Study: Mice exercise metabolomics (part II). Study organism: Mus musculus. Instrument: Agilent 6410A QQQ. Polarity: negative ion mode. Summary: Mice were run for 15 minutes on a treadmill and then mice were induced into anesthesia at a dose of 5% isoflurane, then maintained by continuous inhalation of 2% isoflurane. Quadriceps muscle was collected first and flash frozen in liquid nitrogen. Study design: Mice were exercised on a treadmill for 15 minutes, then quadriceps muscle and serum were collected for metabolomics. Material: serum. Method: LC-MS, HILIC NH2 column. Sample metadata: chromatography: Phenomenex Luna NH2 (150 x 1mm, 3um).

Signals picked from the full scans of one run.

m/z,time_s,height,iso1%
417.074,91,2.4e3,-
258.923,93,2.3e3,-
599.530,97,3.4e3,40
571.497,97,3.1e3,35
157.125,98,7.7e3,10
396.348,98,2.3e3,29
242.178,99,8.8e3,17
336.329,99,8.0e3,27
426.360,99,5.1e3,31
402.315,99,3.7e3,28
417.324,100,8.9e3,28
393.279,100,3.6e3,27
389.291,101,2.9e3,28
388.134,106,3.0e3,-
339.037,107,3.5e3,-
331.109,107,3.4e3,-
330.083,107,2.5e3,-
288.071,107,2.3e3,-
345.093,108,6.0e3,15
248.048,108,3.4e3,-
233.002,108,2.1e3,22
274.055,110,5.6e3,-
276.054,110,2.8e3,-
470.257,110,2.6e3,39
325.022,111,6.2e3,23
286.914,111,4.0e3,17
257.822,111,2.1e3,-
232.927,112,8.5e3,-
134.896,112,4.2e3,13
248.045,112,3.2e3,-
141.019,113,5.9e3,8
195.813,113,4.0e3,-
160.843,113,2.7e3,-
197.810,114,3.9e3,-
162.842,114,2.7e3,-
487.287,116,2.9e3,-
199.807,117,2.0e3,-
571.499,118,6.9e3,40
627.560,118,4.9e3,47
418.325,118,2.5e3,-
599.532,119,1.1e4,41
393.288,121,5.0e3,-
141.027,121,2.7e3,-
242.187,122,8.9e3,18
247.052,122,6.9e3,-
402.324,122,4.8e3,-
372.314,122,2.3e3,-
417.332,123,8.7e3,27
337.341,123,6.7e3,-
563.561,123,2.2e3,47
239.070,123,2.2e3,-
283.275,124,8.4e3,20
157.134,124,7.8e3,-
207.080,124,7.4e3,-
59.022,124,5.7e3,-
195.821,124,4.6e3,-
134.904,124,2.0e3,-
623.577,125,2.8e3,-
208.935,127,4.1e3,16
232.925,127,2.1e3,-
160.842,127,2.0e3,-
197.809,128,6.0e3,-
195.811,128,5.5e3,-
199.806,128,3.2e3,-
389.291,128,2.3e3,-
157.124,135,6.2e3,-
958.969,135,2.0e3,-
239.062,138,2.4e3,-
805.986,142,8.8e3,20
1033.988,143,2.2e3,-
996.012,147,3.0e4,24
978.979,147,1.6e4,-
119.036,147,8.0e3,-
966.998,147,8.0e3,24
1040.039,147,3.0e3,29
727.994,147,2.4e3,14
955.973,148,4.7e4,20
982.993,148,4.5e3,23
134.895,148,4.5e3,-
235.181,150,7.7e3,-
271.157,150,2.4e3,-
233.155,151,1.7e4,19
694.957,154,2.1e3,-
644.960,157,2.2e3,-
330.920,160,2.2e3,-
154.948,171,3.5e3,-
261.058,173,5.7e3,-
197.809,173,2.1e3,-
258.922,186,3.2e3,-
285.102,187,6.1e3,-
421.226,188,4.3e3,20
172.959,201,6.0e3,-
325.185,206,5.0e3,-
265.149,206,3.7e3,-
330.921,208,2.3e3,23
258.923,212,3.1e3,-
311.170,213,4.4e3,27
311.297,221,6.5e3,23
263.057,222,2.0e3,20
248.045,229,2.1e3,-
